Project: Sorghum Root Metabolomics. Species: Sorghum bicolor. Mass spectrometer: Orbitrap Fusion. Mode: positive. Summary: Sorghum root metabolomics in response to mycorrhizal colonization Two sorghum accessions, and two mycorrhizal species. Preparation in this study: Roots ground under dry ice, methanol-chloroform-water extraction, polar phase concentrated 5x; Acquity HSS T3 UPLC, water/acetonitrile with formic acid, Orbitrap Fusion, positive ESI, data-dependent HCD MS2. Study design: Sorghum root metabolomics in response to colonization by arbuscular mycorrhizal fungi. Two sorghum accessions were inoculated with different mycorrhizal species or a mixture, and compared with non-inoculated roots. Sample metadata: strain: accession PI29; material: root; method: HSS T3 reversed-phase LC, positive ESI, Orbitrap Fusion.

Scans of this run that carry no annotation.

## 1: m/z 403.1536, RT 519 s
m/e | INTENSITY %
198.0216 | 100
160.0060 | 36
270.0810 | 6
234.7556 | 5

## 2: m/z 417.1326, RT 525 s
m/e | INTENSITY %
198.0217 | 100
160.0059 | 48
255.0655 | 16
167.0699 | 11
252.0691 | 6
180.0105 | 6
182.0276 | 5
214.0530 | 5
198.0429 | 3
210.0221 | 3
181.0490 | 3
198.0005 | 3
173.0596 | 2

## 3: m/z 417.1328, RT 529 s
m/e | INTENSITY %
198.0218 | 100
160.0060 | 39
255.0654 | 15
252.0694 | 8
214.0531 | 5
198.0427 | 5
167.0701 | 4
180.0108 | 4
210.0209 | 4
182.0261 | 3
83.0310 | 2
206.8734 | 2
271.0421 | 2

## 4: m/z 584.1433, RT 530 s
m/e | INTENSITY %
254.0479 | 100
153.0178 | 15
209.0264 | 10
208.0424 | 6
177.0545 | 5
270.0801 | 3
333.0408 | 2

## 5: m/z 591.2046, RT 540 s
m/e | INTENSITY %
232.0715 | 100
591.2072 | 96
381.1187 | 26
185.0426 | 26
407.1350 | 22
365.1232 | 18
201.0374 | 17
203.0534 | 13
233.0789 | 9
561.1949 | 7
113.0210 | 5
112.0132 | 4
147.1917 | 3

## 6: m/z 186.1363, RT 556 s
m/e | INTENSITY %
98.0595 | 100
124.1115 | 50
96.0801 | 25
138.1272 | 4

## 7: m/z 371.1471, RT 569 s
m/e | INTENSITY %
328.0936 | 100
329.1014 | 54
311.0909 | 36
285.0751 | 17
165.1278 | 6
161.0607 | 5
230.9676 | 4
87.0881 | 4

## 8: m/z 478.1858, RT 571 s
m/e | INTENSITY %
151.0384 | 100
317.0652 | 89
289.0705 | 51
222.1108 | 4
445.4721 | 4

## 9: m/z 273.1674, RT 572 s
m/e | INTENSITY %
273.1669 | 100
114.9700 | 4
95.0497 | 4
88.8974 | 4

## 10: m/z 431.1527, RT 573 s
m/e | INTENSITY %
269.0804 | 100
271.0417 | 21
183.0992 | 15
329.3149 | 6
370.0705 | 6
103.0404 | 5

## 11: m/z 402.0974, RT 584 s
m/e | INTENSITY %
375.0856 | 100
308.0548 | 81
402.0962 | 73
280.0599 | 6
347.0919 | 3

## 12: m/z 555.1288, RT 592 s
m/e | INTENSITY %
430.1045 | 100
285.0756 | 74
415.0812 | 41
555.1276 | 23
271.0603 | 19
429.0967 | 5
404.0883 | 5
285.0390 | 2
417.0971 | 2

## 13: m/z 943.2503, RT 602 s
m/e | INTENSITY %
153.0178 | 100
601.1331 | 33
219.0286 | 25
341.1016 | 24
191.0336 | 22
261.0390 | 11
517.1134 | 11
179.0330 | 11
249.0390 | 11
195.0296 | 9
493.1125 | 8
177.0178 | 8
625.1335 | 7
367.0813 | 7
279.0487 | 6
297.0601 | 5
713.9509 | 4
204.0445 | 4
226.8768 | 4
931.9998 | 4

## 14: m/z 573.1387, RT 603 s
m/e | INTENSITY %
297.0754 | 100
271.0598 | 55
285.0755 | 54
416.0887 | 25
415.0812 | 15
270.0519 | 9
433.0890 | 7
241.0488 | 6
555.1231 | 5
447.1055 | 5
285.0430 | 5
218.1189 | 4
101.1130 | 3

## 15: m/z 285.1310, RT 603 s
m/e | INTENSITY %
285.1306 | 100
270.0519 | 23
242.0569 | 13
199.0939 | 3
257.0806 | 1

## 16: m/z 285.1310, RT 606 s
m/e | INTENSITY %
285.1308 | 100
270.0520 | 92
242.0569 | 59
267.0640 | 3
128.0869 | 2

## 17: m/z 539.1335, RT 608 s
m/e | INTENSITY %
414.1091 | 100
269.0804 | 75
477.2457 | 47
399.0861 | 42
539.1315 | 25
271.0605 | 14
395.2018 | 9
413.1010 | 6
241.8661 | 6
450.4183 | 6
201.1795 | 5

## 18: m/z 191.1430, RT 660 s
m/e | INTENSITY %
135.0435 | 100
107.0486 | 25
136.9546 | 6
148.0739 | 5

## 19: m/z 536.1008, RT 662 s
m/e | INTENSITY %
137.0227 | 100
173.5042 | 17
400.0850 | 14
235.0275 | 5
235.6420 | 3
91.3819 | 3
113.6258 | 3
139.4852 | 3
97.2951 | 3

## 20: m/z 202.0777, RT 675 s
m/e | INTENSITY %
143.0251 | 100
173.5072 | 19
202.0758 | 5
96.4925 | 4
144.8175 | 4
183.3328 | 3

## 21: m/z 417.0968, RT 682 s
m/e | INTENSITY %
417.0969 | 100
402.0718 | 28
173.5001 | 18
173.5193 | 13
140.9926 | 5
121.7956 | 5
110.6541 | 5
119.7769 | 4

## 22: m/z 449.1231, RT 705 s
m/e | INTENSITY %
449.1229 | 100
284.0677 | 15
255.0647 | 12
282.0507 | 12
417.0976 | 7
120.8870 | 4
298.3436 | 4

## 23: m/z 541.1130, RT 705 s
m/e | INTENSITY %
403.0811 | 100
541.1130 | 86
281.0806 | 11
269.0814 | 7
255.0644 | 7
415.0776 | 6
383.0933 | 5
86.9507 | 5
271.2831 | 4
226.7595 | 4
158.1728 | 4
97.9017 | 4

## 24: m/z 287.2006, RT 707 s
m/e | INTENSITY %
190.1588 | 100
218.1906 | 11
216.1750 | 5
177.1512 | 2

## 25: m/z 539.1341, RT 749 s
m/e | INTENSITY %
269.0804 | 100
399.0863 | 83
400.0941 | 67
539.1313 | 35
271.0600 | 28
360.0441 | 6
266.0098 | 5
306.2730 | 5
190.9682 | 5
405.9392 | 5
87.8989 | 5

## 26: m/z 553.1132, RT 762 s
m/e | INTENSITY %
553.1130 | 100
361.0718 | 17
455.0771 | 9

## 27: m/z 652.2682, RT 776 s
m/e | INTENSITY %
299.1098 | 100
377.1566 | 51
119.0848 | 30
177.0318 | 18
403.1721 | 14
130.0489 | 13
443.2786 | 6
252.1656 | 5
197.2271 | 5
279.1274 | 5

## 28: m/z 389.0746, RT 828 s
m/e | INTENSITY %
205.0000 | 100
113.0592 | 69
178.9850 | 19
275.0427 | 18
194.9787 | 11
223.0099 | 10
160.9734 | 9
250.8349 | 5
94.0901 | 5

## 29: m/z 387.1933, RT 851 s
m/e | INTENSITY %
175.0152 | 100
331.1312 | 40
275.0684 | 23
231.0782 | 14
83.0488 | 9
227.0468 | 7
101.0596 | 4
193.0255 | 2
147.1162 | 2

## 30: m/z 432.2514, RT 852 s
m/e | INTENSITY %
331.1301 | 100
175.0149 | 27
275.0674 | 17
231.0781 | 7
227.0452 | 4
387.1938 | 4
83.0485 | 3
262.8938 | 3

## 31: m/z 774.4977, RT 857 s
m/e | INTENSITY %
400.2465 | 100
399.2442 | 91
398.2406 | 41
401.2487 | 36
400.7169 | 8
153.0201 | 2

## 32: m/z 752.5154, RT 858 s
m/e | INTENSITY %
378.2648 | 100
377.2628 | 99
379.2682 | 43
376.2586 | 37
219.8606 | 6
265.8181 | 6
82.0595 | 6
154.9378 | 6
122.1417 | 5

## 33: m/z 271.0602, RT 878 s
m/e | INTENSITY %
271.0599 | 100
173.5039 | 26
173.5217 | 11
80.6186 | 3
116.5481 | 3
116.0375 | 3
81.2155 | 3
90.5085 | 3

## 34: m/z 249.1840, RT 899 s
m/e | INTENSITY %
194.1175 | 100
138.0547 | 47
218.1550 | 37
157.9782 | 20
92.9956 | 20

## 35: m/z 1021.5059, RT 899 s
m/e | INTENSITY %
1021.5071 | 100
173.5065 | 37
949.4498 | 11
403.2383 | 5
232.3212 | 4
93.5448 | 4
91.6888 | 3

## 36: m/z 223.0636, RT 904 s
m/e | INTENSITY %
173.5043 | 100
209.0110 | 70
107.0850 | 31
113.1680 | 27
176.1115 | 27
86.6543 | 24

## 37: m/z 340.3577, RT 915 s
m/e | INTENSITY %
340.3571 | 100
88.0751 | 8
330.1069 | 7
172.9038 | 6
329.0130 | 5
85.0280 | 5

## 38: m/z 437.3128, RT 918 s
m/e | INTENSITY %
308.1970 | 100
374.2440 | 41
207.1128 | 16
224.1393 | 10
392.2546 | 7
290.1862 | 3

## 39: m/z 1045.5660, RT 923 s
m/e | INTENSITY %
135.0799 | 100
325.1796 | 28
237.1483 | 28
173.0957 | 17
209.1168 | 10
191.1059 | 8
457.2386 | 6
107.0487 | 5
175.1109 | 4
281.1750 | 4
280.6952 | 3
471.1058 | 3
233.9379 | 3
90.0844 | 3
95.0487 | 2

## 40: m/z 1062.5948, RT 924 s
m/e | INTENSITY %
135.0799 | 100
325.1799 | 43
237.1481 | 36
173.0957 | 24
209.1167 | 11
457.2385 | 7
191.1052 | 5
107.0488 | 5
281.1743 | 4
741.3757 | 3
175.1110 | 3
673.6448 | 3
1047.2344 | 2
90.1248 | 2
147.0798 | 2
969.7614 | 2
533.9628 | 2
138.0792 | 2
103.0752 | 2
133.0648 | 2

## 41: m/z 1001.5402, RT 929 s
m/e | INTENSITY %
135.0798 | 100
237.1481 | 43
325.1796 | 29
173.0957 | 16
191.1060 | 6
107.0489 | 5
103.0751 | 4
457.2339 | 3
175.1103 | 2
147.0808 | 2

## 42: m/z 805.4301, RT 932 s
m/e | INTENSITY %
135.0799 | 100
325.1797 | 27
173.0957 | 24
237.1482 | 18
191.1061 | 6
457.2386 | 5
107.0490 | 4
145.0633 | 3
81.9659 | 3
358.4167 | 3
103.0752 | 3
123.1094 | 3
166.0282 | 3
86.0523 | 2

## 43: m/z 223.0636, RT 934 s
m/e | INTENSITY %
173.5027 | 100
173.5207 | 70
181.1025 | 40
135.6038 | 40
111.5460 | 32

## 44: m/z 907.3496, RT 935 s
m/e | INTENSITY %
907.3474 | 100
515.1936 | 11
120.0811 | 2
444.9973 | 2
128.1329 | 1

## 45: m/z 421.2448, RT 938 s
m/e | INTENSITY %
291.1941 | 100
376.2592 | 51
149.0229 | 25
150.0265 | 18
151.0277 | 12
236.1257 | 11
207.1362 | 10
375.2533 | 10
155.0102 | 8
253.1285 | 7
85.1009 | 6
194.0338 | 5
197.0161 | 5

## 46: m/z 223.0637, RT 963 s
m/e | INTENSITY %
173.5171 | 100
173.4981 | 51
209.0109 | 30
110.0705 | 18
216.2038 | 15
152.4343 | 13

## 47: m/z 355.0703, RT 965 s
m/e | INTENSITY %
285.0095 | 100
91.0568 | 53
268.9778 | 24
303.0188 | 9
267.0008 | 5
147.1150 | 3
109.1004 | 3
291.0453 | 3
308.9006 | 3
300.7827 | 3

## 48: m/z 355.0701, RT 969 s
m/e | INTENSITY %
285.0095 | 100
91.0568 | 53
268.9782 | 26
303.0204 | 16
266.9994 | 6
285.0467 | 5
314.7550 | 4
276.1459 | 4
218.9037 | 4
307.1880 | 3
111.1256 | 3
226.1166 | 3
104.9735 | 3
284.9780 | 3
157.0889 | 3

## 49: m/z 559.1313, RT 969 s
m/e | INTENSITY %
559.1312 | 100
486.4303 | 28
81.0127 | 4

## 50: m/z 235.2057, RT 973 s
m/e | INTENSITY %
176.1427 | 100
163.0984 | 15
120.0797 | 8
204.1361 | 8
162.0907 | 7
199.1538 | 6
134.0959 | 6
191.1653 | 5
202.1238 | 5
212.1044 | 5
146.9295 | 5

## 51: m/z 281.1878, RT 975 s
m/e | INTENSITY %
173.5122 | 100
134.0960 | 11
207.8853 | 6
108.0029 | 6
107.2157 | 5
236.6784 | 5
